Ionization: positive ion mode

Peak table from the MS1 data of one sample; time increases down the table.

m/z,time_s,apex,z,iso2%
715.139,988,2.2e1,-,-
494.793,988,1.8e1,-,-
399.294,988,1.8e1,-,-
639.594,988,1.5e1,-,-
574.491,988,3.8e1,-,-
607.566,988,3.3e1,-,-
229.136,988,3.1e1,-,-
539.500,988,2.4e1,-,-
813.449,989,8.0e1,-,-
576.520,989,5.3e1,-,-
700.508,989,4.8e1,-,-
273.160,989,3.7e1,-,-
546.469,989,2.5e1,-,-
397.286,989,2.1e1,-,-
674.612,989,4.2e1,-,-
662.619,990,3.8e1,-,-
520.461,990,2.8e1,-,-
229.140,990,2.3e1,-,-
533.469,990,1.7e1,-,-
629.526,990,1.7e1,-,-
170.101,990,1.5e1,-,-
652.625,990,2.9e1,-,-
625.150,990,2.6e1,-,-
690.662,990,2.2e1,-,-
570.456,990,1.6e1,-,-
514.492,990,1.3e1,-,-
538.503,991,4.5e1,-,-
413.255,991,3.6e1,-,-
536.496,991,3.3e1,-,-
534.474,991,2.7e1,-,-
443.316,991,2.1e1,-,-
561.483,991,1.9e1,-,-
136.025,991,1.7e1,-,-
469.905,991,1.5e1,-,-
498.470,991,2.3e1,-,-
668.550,991,1.9e1,-,-
549.492,991,1.7e1,-,-
304.964,991,1.5e1,-,-
620.580,992,5.5e1,-,-
596.570,992,4.9e1,-,-
